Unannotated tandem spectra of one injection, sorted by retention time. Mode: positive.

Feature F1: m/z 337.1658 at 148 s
Ion m/z: 77.008, 95.090, 99.045, 120.963, 121.014, 121.105, 123.081, 137.016, 139.029, 141.074, 152.988, 155.023, 155.092, 157.002, 158.000, 164.111, 171.017, 172.016, 172.993, 174.021, 221.116, 335.141
I: 71, 101, 76, 67, 110, 73, 119, 86, 129, 93, 71, 220, 147, 76, 84, 90, 1000, 76, 88, 78, 67, 80

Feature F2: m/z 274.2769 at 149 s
Ion m/z: 91.057, 94.070, 96.965, 97.033, 103.097, 106.070, 106.087, 116.074, 122.980, 134.110, 137.092, 138.019, 141.038, 156.097, 176.972, 190.930, 207.122, 254.249, 256.268, 259.018, 272.263, 274.281
I: 95, 111, 103, 153, 153, 137, 80, 137, 84, 118, 149, 95, 88, 92, 107, 122, 153, 149, 76, 99, 95, 1000

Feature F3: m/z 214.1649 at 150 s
Ion m/z: 75.030, 77.045, 79.024, 80.023, 95.017, 99.012, 99.065, 100.072, 101.044, 103.045, 103.062, 110.919, 117.075, 121.070, 129.076, 130.072, 147.081, 155.126, 170.970, 173.137, 191.147, 195.135
I: 191, 76, 1000, 93, 138, 45, 95, 49, 71, 45, 60, 49, 167, 59, 51, 49, 65, 47, 46, 53, 90, 46

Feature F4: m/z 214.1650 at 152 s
Ion m/z: 75.031, 77.009, 79.024, 80.025, 81.004, 81.021, 93.040, 95.020, 97.033, 97.050, 98.036, 99.067, 103.059, 105.047, 110.106, 117.076, 145.080, 163.114, 173.138, 175.043, 189.137, 191.149
I: 100, 178, 1000, 93, 36, 78, 58, 176, 57, 45, 58, 34, 48, 69, 36, 161, 41, 33, 89, 40, 36, 76

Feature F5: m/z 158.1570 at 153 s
Ion m/z: 74.941, 76.932, 79.056, 83.049, 92.951, 94.946, 97.011, 110.959, 115.968, 126.969, 133.980, 139.114, 158.157
I: 387, 135, 50, 162, 1000, 410, 153, 158, 788, 167, 153, 225, 604

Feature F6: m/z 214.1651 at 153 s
Ion m/z: 75.029, 77.007, 77.047, 79.025, 80.024, 81.028, 93.038, 95.020, 95.057, 97.036, 99.069, 102.041, 113.029, 117.076, 127.095, 131.061, 143.085, 149.066, 155.128, 191.149, 199.135, 209.162
I: 111, 120, 62, 1000, 80, 48, 72, 216, 45, 155, 81, 42, 107, 283, 61, 46, 62, 57, 91, 88, 45, 61

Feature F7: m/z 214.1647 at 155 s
Ion m/z: 75.028, 77.033, 79.024, 81.005, 81.028, 81.076, 83.030, 85.050, 93.041, 95.019, 95.088, 97.066, 99.065, 107.053, 109.070, 124.090, 132.098, 144.089, 155.123, 173.136, 177.966, 191.154
I: 186, 38, 1000, 43, 46, 59, 38, 111, 171, 115, 60, 37, 147, 37, 36, 37, 38, 51, 41, 89, 43, 66

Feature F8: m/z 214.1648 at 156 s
Ion m/z: 75.026, 77.008, 77.044, 79.025, 80.024, 84.962, 85.049, 93.039, 95.019, 97.036, 99.032, 99.065, 103.060, 113.025, 116.974, 117.075, 135.089, 136.921, 149.944, 155.127, 191.151, 192.152
I: 123, 207, 80, 1000, 88, 51, 43, 187, 115, 134, 55, 44, 44, 76, 57, 116, 57, 57, 52, 52, 83, 48

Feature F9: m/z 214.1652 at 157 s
Ion m/z: 77.009, 79.025, 79.060, 93.042, 95.019, 95.089, 99.065, 102.042, 105.037, 109.105, 115.062, 117.074, 121.069, 143.089, 147.084, 155.129, 173.096, 173.138, 191.151
I: 465, 1000, 210, 123, 268, 412, 115, 132, 78, 91, 103, 469, 111, 111, 123, 156, 115, 152, 156

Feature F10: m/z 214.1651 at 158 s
Ion m/z: 75.029, 77.044, 79.025, 81.022, 85.051, 87.029, 89.910, 95.017, 97.068, 105.038, 107.058, 111.050, 114.130, 116.973, 117.077, 118.065, 135.084, 137.137, 155.127, 170.079, 173.135, 191.165
I: 90, 208, 1000, 125, 132, 160, 111, 104, 128, 122, 122, 125, 101, 108, 403, 153, 118, 142, 101, 97, 302, 194

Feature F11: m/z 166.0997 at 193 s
Ion m/z: 83.066, 83.935, 84.048, 84.961, 104.053, 105.965, 115.967, 120.084, 123.097, 124.089, 125.091, 148.085
I: 207, 60, 116, 43, 54, 80, 50, 56, 129, 1000, 60, 65

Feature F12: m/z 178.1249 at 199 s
Ion m/z: 91.057, 109.089, 112.918, 116.973, 119.049, 145.094
I: 1000, 41, 82, 130, 89, 116

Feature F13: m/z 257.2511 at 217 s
Ion m/z: 74.943, 88.081, 92.952, 94.065, 107.090, 116.104, 121.090, 130.986, 133.973, 134.073, 136.119, 152.870, 172.029, 199.835, 200.106, 210.883, 220.884, 223.091, 233.901, 243.203
I: 1000, 246, 348, 464, 696, 493, 246, 391, 406, 522, 522, 449, 565, 377, 377, 421, 594, 652, 261, 449

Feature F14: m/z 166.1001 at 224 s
Ion m/z: 83.064, 105.074, 107.061, 107.956, 115.965, 119.981, 123.083, 124.090, 125.096, 166.101
I: 128, 50, 265, 64, 47, 69, 71, 1000, 85, 227

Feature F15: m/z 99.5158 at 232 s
Ion m/z: 97.015, 98.010
I: 1000, 346

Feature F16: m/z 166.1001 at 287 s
Ion m/z: 83.063, 84.049, 86.886, 107.064, 121.080, 124.090, 125.073, 142.966, 166.100
I: 139, 117, 74, 52, 60, 1000, 72, 47, 31

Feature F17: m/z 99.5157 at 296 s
Ion m/z: 74.942, 79.002, 88.009, 97.012
I: 148, 135, 188, 1000

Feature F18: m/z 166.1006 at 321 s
Ion m/z: 83.061, 84.050, 109.077, 124.035, 124.090, 125.074, 125.094, 148.093, 166.102
I: 33, 84, 39, 46, 1000, 142, 141, 49, 110

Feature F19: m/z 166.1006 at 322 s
Ion m/z: 77.043, 83.065, 84.046, 107.062, 124.090, 125.086, 166.101
I: 64, 170, 49, 37, 1000, 107, 110

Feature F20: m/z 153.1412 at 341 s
Ion m/z: 91.060, 95.052, 95.953, 96.079, 111.091, 153.140
I: 191, 165, 100, 261, 48, 1000

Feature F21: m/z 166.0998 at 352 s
Ion m/z: 83.065, 84.049, 107.062, 108.084, 120.080, 124.090, 125.091, 148.091, 150.127, 166.098
I: 210, 75, 82, 41, 35, 1000, 132, 75, 41, 119

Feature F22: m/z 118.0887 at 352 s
Ion m/z: 76.937, 93.962, 94.948, 97.005, 104.941, 113.958, 118.091
I: 87, 295, 1000, 76, 53, 159, 125

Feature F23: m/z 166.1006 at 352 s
Ion m/z: 83.064, 84.049, 95.057, 107.066, 108.080, 120.864, 123.046, 123.966, 124.089, 125.065, 148.088, 166.100
I: 102, 42, 48, 104, 59, 48, 51, 38, 1000, 70, 109, 147

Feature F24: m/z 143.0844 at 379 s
Ion m/z: 84.047, 84.082, 98.954, 110.957, 113.035, 116.973, 118.971, 121.970, 131.962
I: 106, 72, 134, 49, 52, 94, 86, 1000, 140

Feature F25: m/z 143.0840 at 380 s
Ion m/z: 74.938, 84.047, 92.949, 98.954, 101.076, 121.969, 126.962, 131.967, 140.938
I: 48, 137, 40, 32, 153, 1000, 89, 123, 69

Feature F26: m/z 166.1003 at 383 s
Ion m/z: 83.065, 84.048, 107.065, 124.090, 138.175, 149.078, 166.100
I: 121, 123, 75, 1000, 35, 31, 147

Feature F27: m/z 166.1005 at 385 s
Ion m/z: 83.064, 84.047, 94.945, 107.063, 124.090, 125.090, 148.087, 166.100
I: 145, 79, 34, 61, 1000, 115, 31, 113

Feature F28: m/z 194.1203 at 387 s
Ion m/z: 105.050, 107.051, 108.057, 134.079, 135.045, 136.053, 179.157
I: 79, 428, 106, 161, 1000, 92, 89

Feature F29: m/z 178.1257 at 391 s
Ion m/z: 77.041, 90.894, 91.056, 98.072, 119.047, 122.082, 129.046, 137.085, 161.050, 178.124
I: 94, 127, 1000, 99, 269, 165, 90, 184, 109, 877

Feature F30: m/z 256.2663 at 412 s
Ion m/z: 88.080, 119.067, 130.058, 133.067, 137.087, 149.093, 160.062, 174.080, 187.091, 211.080, 239.157, 256.267
I: 388, 183, 115, 72, 72, 119, 198, 104, 68, 115, 90, 1000

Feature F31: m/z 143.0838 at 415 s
Ion m/z: 84.048, 92.948, 98.956, 101.075, 116.976, 121.968, 128.086, 131.964
I: 143, 38, 53, 103, 57, 1000, 57, 101

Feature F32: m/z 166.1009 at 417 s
Ion m/z: 83.065, 84.048, 84.067, 107.064, 123.078, 124.090, 125.087, 148.093, 166.100
I: 133, 68, 40, 43, 41, 1000, 42, 39, 100

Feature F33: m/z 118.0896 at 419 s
Ion m/z: 74.941, 76.939, 78.383, 118.089
I: 104, 287, 43, 1000

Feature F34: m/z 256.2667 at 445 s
Ion m/z: 86.064, 88.078, 97.068, 97.108, 101.075, 121.101, 131.090, 135.080, 137.094, 153.049, 183.025, 190.167, 239.106, 256.265
I: 64, 82, 70, 95, 116, 90, 98, 31, 64, 186, 67, 95, 57, 1000

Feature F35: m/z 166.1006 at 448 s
Ion m/z: 83.063, 84.047, 107.061, 124.090, 125.072, 125.093, 148.091, 166.101
I: 323, 127, 45, 1000, 56, 67, 31, 165

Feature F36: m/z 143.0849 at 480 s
Ion m/z: 80.941, 84.048, 101.072, 102.931, 105.052, 116.974, 121.968, 131.966, 136.993
I: 33, 135, 173, 40, 83, 58, 1000, 116, 58

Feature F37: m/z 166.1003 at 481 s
Ion m/z: 83.064, 84.048, 124.090, 125.093, 166.100
I: 211, 94, 1000, 57, 117

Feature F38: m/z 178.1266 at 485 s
Ion m/z: 79.057, 91.058, 97.008, 106.066, 108.061, 109.064, 119.055, 123.080, 135.063, 148.097, 178.129
I: 133, 1000, 43, 125, 125, 153, 318, 141, 118, 188, 204

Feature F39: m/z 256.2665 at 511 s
Ion m/z: 83.051, 85.074, 88.082, 95.090, 103.055, 111.054, 112.062, 116.057, 116.110, 132.061, 146.022, 154.058, 157.110, 167.066, 176.100, 187.118, 187.154, 197.100, 199.088, 237.139, 239.157, 256.268
I: 92, 116, 119, 140, 110, 107, 95, 113, 83, 95, 71, 86, 89, 95, 98, 92, 86, 89, 155, 101, 86, 1000

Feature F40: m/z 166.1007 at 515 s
Ion m/z: 83.063, 107.064, 124.090, 125.075, 125.091, 166.099
I: 111, 51, 1000, 45, 41, 101

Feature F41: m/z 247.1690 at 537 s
Ion m/z: 80.056, 83.060, 84.002, 107.064, 124.091, 133.080, 148.089, 160.090, 164.120, 165.114, 184.171, 206.096, 247.170
I: 33, 81, 62, 183, 1000, 76, 253, 51, 54, 49, 33, 44, 36

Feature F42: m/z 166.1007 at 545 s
Ion m/z: 83.064, 84.049, 124.090, 125.075, 125.090, 148.091, 166.101
I: 143, 101, 1000, 61, 36, 40, 105

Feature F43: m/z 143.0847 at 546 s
Ion m/z: 84.045, 96.083, 101.075, 121.969, 122.013, 131.962
I: 49, 35, 136, 1000, 31, 189

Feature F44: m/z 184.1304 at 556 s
Ion m/z: 83.065, 84.049, 85.051, 96.939, 101.074, 116.974, 117.988, 123.081, 124.089, 125.074, 126.078, 126.969, 127.087, 134.983, 142.100, 166.100, 167.106, 168.981, 170.905, 184.133
I: 47, 1000, 41, 78, 47, 225, 47, 39, 438, 484, 115, 67, 99, 52, 80, 78, 65, 56, 76, 50

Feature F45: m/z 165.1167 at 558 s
Ion m/z: 75.924, 80.053, 83.064, 83.965, 107.063, 123.066, 124.091, 149.080, 165.117
I: 47, 41, 109, 43, 377, 70, 1000, 66, 138

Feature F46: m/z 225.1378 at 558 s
Ion m/z: 84.048, 85.947, 93.958, 98.989, 102.951, 108.049, 114.951, 116.975, 117.982, 118.943, 119.957, 124.091, 125.077, 125.956, 132.962, 137.970, 143.965, 144.983, 149.964, 155.980, 156.989, 200.961
I: 373, 93, 102, 99, 195, 192, 268, 1000, 507, 134, 102, 796, 274, 114, 335, 117, 105, 102, 99, 329, 102, 96

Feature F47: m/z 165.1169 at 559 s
Ion m/z: 78.935, 80.053, 82.947, 83.065, 107.064, 118.971, 120.968, 124.067, 124.090, 126.971, 140.952, 148.090, 149.088, 165.116
I: 47, 60, 34, 165, 522, 56, 67, 49, 1000, 94, 63, 373, 67, 199

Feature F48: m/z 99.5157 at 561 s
Ion m/z: 74.945, 88.008, 92.956, 96.011, 97.013, 97.132, 98.011
I: 237, 305, 77, 109, 1000, 47, 121

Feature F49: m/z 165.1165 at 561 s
Ion m/z: 81.068, 84.050, 95.956, 104.947, 107.063, 115.968, 116.974, 118.968, 119.949, 124.090, 125.086, 136.996, 142.970, 148.091, 165.113
I: 78, 78, 91, 58, 1000, 83, 61, 164, 81, 992, 119, 66, 101, 43, 96

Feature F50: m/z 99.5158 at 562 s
Ion m/z: 74.939, 85.953, 88.010, 88.111, 92.957, 95.012, 96.012, 97.013
I: 66, 84, 295, 87, 116, 78, 218, 1000

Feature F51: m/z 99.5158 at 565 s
Ion m/z: 87.007, 90.950, 92.953, 96.014, 96.119, 97.012, 98.013
I: 156, 302, 111, 361, 101, 1000, 111

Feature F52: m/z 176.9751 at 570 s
Ion m/z: 80.940, 91.055, 92.902, 111.942, 112.919, 119.052, 120.051, 122.908, 124.089, 135.930, 147.079, 148.089, 149.091, 149.987, 153.937
I: 149, 122, 86, 113, 129, 411, 86, 86, 109, 76, 113, 1000, 225, 139, 271

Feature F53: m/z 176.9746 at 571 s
Ion m/z: 83.062, 91.058, 92.953, 94.905, 105.028, 107.064, 111.913, 112.912, 116.976, 118.972, 119.052, 124.088, 135.930, 137.086, 147.079, 148.088, 148.964, 149.092, 153.941, 157.069, 168.913, 172.089
I: 85, 262, 103, 161, 74, 283, 93, 79, 69, 63, 304, 90, 124, 108, 61, 1000, 82, 254, 130, 111, 69, 151

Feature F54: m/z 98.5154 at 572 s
Ion m/z: 74.940, 78.000, 84.005, 86.007, 87.006, 88.009, 90.950, 91.950, 96.011, 97.013
I: 61, 141, 233, 139, 1000, 65, 437, 51, 643, 76

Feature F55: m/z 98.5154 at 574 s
Ion m/z: 74.998, 78.002, 84.005, 87.008, 88.011, 90.951, 93.012, 95.951, 96.012
I: 65, 154, 125, 529, 131, 916, 90, 72, 1000

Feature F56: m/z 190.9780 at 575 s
Ion m/z: 79.056, 98.951, 105.965, 107.932, 116.965, 121.969, 123.966, 128.941, 130.034, 132.965, 146.088, 150.940, 154.970
I: 82, 61, 195, 40, 75, 1000, 404, 80, 61, 66, 54, 45, 47

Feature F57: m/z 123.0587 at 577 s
Ion m/z: 78.037, 80.053, 80.933, 90.951, 98.935, 99.951, 100.945, 101.946, 108.964, 109.949, 113.967, 116.974, 117.961, 123.059
I: 56, 71, 34, 702, 31, 1000, 123, 33, 205, 62, 90, 43, 429, 500

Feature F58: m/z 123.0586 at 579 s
Ion m/z: 80.052, 90.951, 91.948, 95.049, 99.952, 107.065, 108.929, 108.963, 113.964, 117.961, 123.059
I: 159, 612, 43, 32, 1000, 31, 37, 206, 65, 873, 155

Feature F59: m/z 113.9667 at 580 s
Ion m/z: 90.951, 100.947, 108.961, 113.966
I: 1000, 149, 363, 43

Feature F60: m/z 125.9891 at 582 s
Ion m/z: 74.978, 83.953, 84.963, 98.990, 100.942, 102.950, 102.974, 110.976, 115.950, 116.973, 119.959, 120.956, 120.986, 121.943, 125.985
I: 37, 75, 1000, 62, 57, 37, 345, 64, 105, 55, 46, 40, 207, 57, 72

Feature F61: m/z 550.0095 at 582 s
Ion m/z: 74.937, 84.964, 90.952, 108.960, 115.964, 133.972, 151.982, 155.985, 175.989, 246.920, 247.934, 248.916, 254.973, 299.923, 303.949, 319.933, 320.919, 321.930, 340.922, 526.000, 526.994, 527.495
I: 251, 635, 247, 306, 882, 1000, 408, 271, 200, 318, 541, 239, 239, 314, 216, 341, 251, 710, 231, 306, 369, 227

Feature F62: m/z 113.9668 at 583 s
Ion m/z: 90.951, 100.947, 108.961
I: 1000, 120, 393

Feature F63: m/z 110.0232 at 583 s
Ion m/z: 78.003, 84.006, 86.009, 87.008, 88.009, 90.951, 93.010, 95.015, 96.013, 99.951, 105.019
I: 55, 100, 104, 1000, 73, 184, 44, 50, 913, 107, 156

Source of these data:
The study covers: Mus musculus, Leishmania major
Acquired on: maXis
Project: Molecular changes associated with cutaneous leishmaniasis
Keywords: Leishmania major, cutaneous leishmaniasis, footpads, cell culture, parasite
